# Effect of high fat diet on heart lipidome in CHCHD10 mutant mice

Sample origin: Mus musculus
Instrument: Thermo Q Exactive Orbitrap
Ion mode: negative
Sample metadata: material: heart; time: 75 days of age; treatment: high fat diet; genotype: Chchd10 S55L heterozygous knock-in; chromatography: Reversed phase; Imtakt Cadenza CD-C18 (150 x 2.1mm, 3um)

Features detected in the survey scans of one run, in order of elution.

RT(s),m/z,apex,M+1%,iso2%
6,207.919,8.1e4,-,-
6,480.775,7.6e4,-,-
6,335.863,6.4e4,-,-
9,336.860,4.4e5,-,-
9,494.791,2.5e5,-,-
9,465.788,1.9e5,-,-
9,482.791,1.5e5,18,54
9,362.876,1.5e5,23,-
9,349.868,1.3e5,-,-
9,390.871,1.3e5,-,-
9,252.917,1.2e5,-,-
9,554.721,1.1e5,22,32
9,834.532,7.5e4,51,-
9,354.062,6.8e4,-,-
9,611.719,6.6e4,-,-
9,408.790,6.3e4,-,-
9,449.793,6.3e4,-,-
9,334.865,5.9e4,-,-
9,232.932,5.9e4,-,-
9,344.866,4.9e4,-,-
9,308.865,4.7e4,-,-
9,674.708,4.5e4,-,-
10,249.979,4.4e5,6,-
10,235.927,3.7e5,-,-
10,348.860,1.2e5,-,-
10,225.898,7.2e4,-,-
10,496.791,7.2e4,-,-
10,207.932,6.0e4,-,-
10,239.950,5.9e4,-,-
11,486.789,6.1e4,20,-
12,232.764,1.4e5,-,-
12,338.860,1.1e5,-,-
12,355.850,4.4e4,-,-
14,224.909,1.2e5,-,-
14,320.887,1.1e5,-,-
14,234.762,1.0e5,-,-
14,466.818,8.5e4,-,-
14,230.767,7.7e4,-,-
15,307.857,1.0e5,-,-
15,241.900,6.8e4,-,-
15,326.831,5.1e4,16,30
16,353.850,5.6e4,-,-
16,468.818,5.2e4,-,-
24,214.880,7.1e4,-,-
62,304.915,9.5e4,-,-
97,242.944,4.6e4,-,-
107,628.057,4.7e5,21,6
107,687.052,3.2e5,26,-
107,703.018,1.5e5,23,-
107,690.029,1.3e5,-,-
107,709.034,1.0e5,22,-
107,696.046,9.0e4,-,-
107,718.990,8.8e4,-,-
107,658.987,7.8e4,53,-
107,720.991,6.9e4,-,-
107,771.005,5.6e4,24,-
108,339.201,1.0e5,-,-
108,989.323,9.5e4,43,-
108,580.048,8.3e4,-,-
108,587.032,7.5e4,-,-
108,293.177,6.4e4,-,-
108,806.134,6.2e4,-,-
108,706.000,5.4e4,-,-
109,613.141,4.1e5,24,-
109,311.169,1.9e5,16,-
109,574.060,1.9e5,-,-
109,827.269,1.8e5,34,-
109,325.185,1.8e5,20,-
109,430.993,1.8e5,-,-
109,556.049,1.1e5,-,-
109,297.154,9.0e4,-,-
109,629.135,8.2e4,-,-
109,1035.327,7.9e4,-,-
109,728.211,7.8e4,-,-
109,618.086,7.6e4,-,-
109,555.087,7.0e4,-,-
109,536.070,5.9e4,-,-
109,390.871,5.8e4,-,-
109,535.039,5.1e4,-,-
109,588.076,5.0e4,-,-
110,303.033,5.2e5,-,-
110,519.054,4.2e5,-,-
110,686.143,4.0e5,23,-
110,239.035,3.7e5,-,-
110,445.054,3.6e5,14,-
110,665.216,3.3e5,24,-
110,716.085,3.3e5,-,-
110,542.071,3.2e5,20,-
110,711.221,3.1e5,24,-
110,728.154,3.0e5,37,-
110,231.932,3.0e5,-,-
110,560.082,3.0e5,-,-
110,536.115,2.7e5,-,-
110,336.017,2.7e5,-,-
110,421.076,2.4e5,-,-
110,611.146,2.1e5,25,-
110,662.103,2.0e5,-,-
110,332.031,1.4e5,-,-
110,600.112,1.3e5,-,-
110,671.075,1.1e5,-,-
110,290.173,1.0e5,-,-
110,428.027,1.0e5,-,-
110,560.141,9.9e4,-,-
110,662.159,8.5e4,-,-
110,325.015,8.3e4,-,-
110,553.129,7.4e4,-,-
110,376.067,7.3e4,-,-
110,248.922,6.6e4,-,-
110,782.135,5.7e4,-,-
112,296.008,4.3e5,-,-
112,300.040,3.7e5,-,-
112,259.023,3.3e5,-,-
112,254.034,2.6e5,-,-
112,298.070,2.5e5,-,-
112,302.055,2.1e5,-,-
112,308.099,2.1e5,-,-
112,236.024,2.0e5,-,-
112,324.094,1.7e5,-,-
112,325.108,1.7e5,-,-
112,253.050,1.5e5,-,-
112,322.045,1.5e5,-,-
112,230.151,1.3e5,-,-
112,360.072,1.1e5,-,-
112,304.079,9.7e4,-,-
112,448.114,8.8e4,-,-
112,220.029,8.7e4,-,-
112,1566.968,7.6e4,-,-
112,300.049,6.6e4,-,-
112,289.033,5.9e4,-,-
112,211.001,5.8e4,-,-
112,413.082,5.5e4,-,-
112,241.012,5.0e4,-,-
112,288.084,5.0e4,-,-
112,444.035,4.3e4,-,-
113,229.012,3.9e5,-,-
113,503.162,2.9e5,-,-
113,274.178,1.0e5,-,-
113,624.053,6.9e4,-,-
113,432.017,6.2e4,-,-
114,258.062,5.3e5,-,-
114,452.984,4.6e5,-,-
114,498.006,2.6e5,-,-
114,437.010,1.9e5,-,-
114,633.130,1.6e5,-,-
114,513.979,1.5e5,-,-
114,535.961,1.3e5,-,-
114,644.031,1.2e5,-,-
114,482.031,1.2e5,-,-
114,238.994,1.1e5,-,-
114,383.117,9.4e4,-,-
114,384.033,7.9e4,-,-
114,340.989,5.0e4,-,-
115,328.059,5.5e5,-,-
115,419.989,4.7e5,-,-
115,214.049,4.7e5,-,-
115,404.015,3.8e5,-,-
115,280.909,3.3e5,-,-
115,442.955,2.6e5,-,-
115,264.935,2.6e5,-,-
115,341.109,2.4e5,-,-
115,468.958,2.2e5,-,-
115,364.870,1.7e5,-,-
115,421.986,1.5e5,-,-
115,206.104,1.4e5,-,-
115,296.883,1.4e5,-,-
115,248.961,1.4e5,-,-
115,386.063,1.1e5,-,-
115,307.115,1.0e5,-,-
116,229.023,5.2e5,-,-
116,313.114,4.7e5,-,-
116,251.032,3.8e5,-,-
116,404.931,3.2e5,-,-
116,387.115,3.2e5,-,-
116,256.046,3.2e5,-,-
116,251.990,3.1e5,-,-
116,218.995,2.8e5,-,-
116,539.139,2.5e5,-,-
116,284.042,2.5e5,-,-
116,343.944,2.4e5,-,-
116,203.021,2.2e5,-,-
116,241.961,2.1e5,-,-
116,417.877,2.1e5,-,-
116,333.915,1.9e5,-,-
116,443.879,1.9e5,-,-
116,257.935,1.7e5,-,-
116,547.967,1.6e5,-,-
116,472.179,1.6e5,-,-
116,349.999,1.6e5,-,-
116,266.037,1.6e5,-,-
116,365.863,1.5e5,-,-
116,355.944,1.4e5,-,-
116,217.036,1.3e5,-,-
116,205.992,1.3e5,-,-
116,433.960,1.1e5,-,-
116,297.985,1.1e5,-,-
116,204.005,1.0e5,-,-
116,297.011,1.0e5,-,-
116,381.947,9.7e4,-,-
116,352.053,9.2e4,-,-
117,325.126,5.6e5,-,-
117,283.114,4.8e5,-,-
117,493.053,4.4e5,34,-
117,399.100,4.2e5,-,-
117,381.111,4.1e5,-,-
117,323.089,4.1e5,-,-
117,222.099,3.9e5,-,-
117,359.918,3.8e5,-,-
117,243.966,3.4e5,-,-
117,420.867,3.1e5,-,-
117,265.048,3.0e5,-,-
117,434.953,3.0e5,-,-
117,203.995,2.9e5,-,-
117,349.889,2.8e5,-,-
117,267.006,2.7e5,-,-
117,333.977,2.6e5,-,-
117,487.179,2.5e5,-,-
117,493.931,2.4e5,-,-
117,365.973,2.4e5,-,-
117,267.963,2.3e5,-,-
117,272.089,2.3e5,-,-
117,428.898,2.3e5,-,-
117,338.992,2.2e5,-,-
117,418.870,2.2e5,-,-
117,453.074,2.2e5,-,-
117,286.061,2.2e5,-,-
117,362.908,2.1e5,-,-
117,422.954,2.1e5,-,-
117,462.058,2.1e5,-,-
117,427.906,2.0e5,-,-
117,515.960,2.0e5,-,-
117,496.887,2.0e5,-,-
117,278.043,2.0e5,-,-
117,260.072,2.0e5,-,-
117,224.959,2.0e5,-,-
117,328.963,2.0e5,-,-
117,382.101,2.0e5,-,-
117,531.993,2.0e5,-,-
117,506.915,2.0e5,-,-
117,281.022,2.0e5,-,-
117,284.099,1.9e5,-,-
117,352.122,1.9e5,-,-
117,352.989,1.9e5,-,-
117,434.843,1.8e5,-,-
117,288.076,1.7e5,-,-
117,512.860,1.7e5,-,-
117,491.030,1.7e5,-,-
117,531.934,1.7e5,-,-
117,436.840,1.7e5,-,-
117,388.957,1.6e5,-,-
117,376.009,1.6e5,-,-
117,354.027,1.6e5,-,-
117,446.085,1.6e5,-,-
117,214.033,1.6e5,-,-
117,269.055,1.6e5,-,-
117,444.873,1.5e5,-,-
117,365.991,1.5e5,-,-
117,512.970,1.5e5,-,-
117,672.982,1.5e5,-,-
117,528.944,1.5e5,-,-
117,282.011,1.4e5,-,-
117,219.979,1.4e5,-,-
117,377.020,1.4e5,-,-
117,507.004,1.4e5,-,-
117,412.925,1.3e5,-,-
117,500.025,1.3e5,-,-
117,376.021,1.3e5,-,-
117,657.007,1.3e5,-,-
117,607.953,1.3e5,-,-
117,671.997,1.3e5,-,-
117,316.983,1.2e5,-,-
117,314.098,1.2e5,-,-
117,508.018,1.2e5,-,-
117,299.098,1.1e5,-,-
117,230.007,1.0e5,-,-
119,344.937,5.2e5,-,-
119,258.075,4.8e5,-,-
119,494.037,4.7e5,-,-
119,491.934,4.7e5,-,-
119,341.006,4.6e5,-,-
119,509.905,4.5e5,-,-
119,325.032,4.5e5,-,-
119,354.966,3.9e5,-,-
119,360.911,3.9e5,-,-
119,456.002,3.9e5,-,-
119,358.093,3.9e5,-,-
119,598.944,3.8e5,-,-
119,217.030,3.7e5,-,-
119,314.088,3.6e5,-,-
119,513.962,3.5e5,-,-
119,438.927,3.4e5,-,-
119,493.969,3.4e5,-,-
119,350.992,3.3e5,-,-
119,614.918,3.2e5,-,-
119,295.001,3.2e5,-,-
119,444.982,3.1e5,-,-
119,523.992,3.1e5,-,-
119,525.879,3.1e5,-,-
119,759.916,2.9e5,-,-
119,315.025,2.9e5,-,-
119,376.994,2.9e5,-,-
119,517.937,2.9e5,-,-
119,469.047,2.8e5,-,-
119,543.016,2.7e5,-,-
119,471.988,2.7e5,-,-
119,670.880,2.7e5,-,-
119,361.021,2.7e5,-,-
119,603.001,2.6e5,-,-
119,569.908,2.6e5,-,-
119,366.966,2.6e5,-,-
119,477.996,2.5e5,-,-
119,497.989,2.4e5,-,-
119,337.053,2.4e5,-,-
119,296.021,2.4e5,-,-
119,279.028,2.4e5,-,-
119,529.935,2.3e5,-,-
119,491.981,2.2e5,-,-
119,346.934,2.2e5,-,-
119,635.025,2.2e5,-,-
119,509.943,2.2e5,-,-
119,628.177,2.1e5,-,-
119,424.056,2.1e5,-,-
119,455.030,2.1e5,-,-
119,285.113,2.1e5,-,-
119,343.004,2.1e5,-,-
119,618.978,2.1e5,-,-
119,539.966,2.1e5,-,-
119,454.902,2.1e5,-,-
119,406.938,2.0e5,-,-
119,488.003,2.0e5,-,-
119,501.963,2.0e5,-,-
119,370.940,1.9e5,-,-
119,345.098,1.9e5,-,-
119,318.003,1.9e5,-,-
119,522.889,1.9e5,-,-
119,743.944,1.8e5,-,-
119,429.008,1.8e5,-,-
119,460.956,1.8e5,-,-
119,476.006,1.8e5,-,-
119,414.960,1.8e5,-,-
119,410.128,1.7e5,-,-
119,504.087,1.7e5,-,-
119,634.041,1.6e5,-,-
119,452.138,1.6e5,-,-
119,480.870,1.5e5,-,-
119,539.005,1.5e5,-,-
119,368.963,1.5e5,-,-
119,330.071,1.4e5,-,-
119,477.058,1.3e5,-,-
119,345.046,1.2e5,-,-
119,250.021,1.1e5,-,-
119,279.055,1.1e5,-,-
119,459.982,1.1e5,-,-
119,364.092,1.1e5,-,-
119,332.957,6.0e4,-,-
120,440.029,5.5e5,-,-
120,282.085,5.3e5,-,-
120,431.092,4.5e5,-,-
120,336.092,4.5e5,-,-
120,299.088,4.5e5,-,-
120,259.940,4.4e5,-,-
120,499.052,4.2e5,-,-
120,577.041,3.8e5,-,-
120,576.960,3.6e5,-,-
120,268.071,3.4e5,-,-
120,593.015,3.4e5,-,-
120,521.034,3.3e5,-,-
120,385.148,3.3e5,-,-
120,412.159,3.2e5,-,-
120,581.019,3.2e5,-,-
120,505.107,3.1e5,-,-
120,411.993,3.0e5,-,-
120,451.946,3.0e5,-,-
120,498.032,2.9e5,-,-
120,543.062,2.8e5,-,-
120,560.986,2.8e5,-,-
120,371.132,2.4e5,-,-
120,721.961,2.3e5,-,-
120,375.892,2.1e5,-,-
120,451.099,2.0e5,-,-
120,422.912,2.0e5,-,-
120,419.023,2.0e5,-,-
120,599.070,1.9e5,-,-
120,630.121,1.9e5,-,-
120,668.078,1.9e5,-,-
120,509.970,1.9e5,-,-
120,353.027,1.9e5,-,-
120,455.102,1.8e5,-,-
120,533.912,1.8e5,-,-
120,514.005,1.7e5,-,-
120,718.030,1.6e5,-,-
120,583.096,1.5e5,-,-
120,520.061,1.5e5,-,-
120,413.143,1.4e5,-,-
120,553.933,1.4e5,-,-
120,280.011,1.4e5,-,-
120,407.099,1.4e5,-,-
120,329.087,1.3e5,-,-
120,531.952,1.2e5,-,-
120,291.930,1.2e5,-,-
120,761.914,1.2e5,-,-
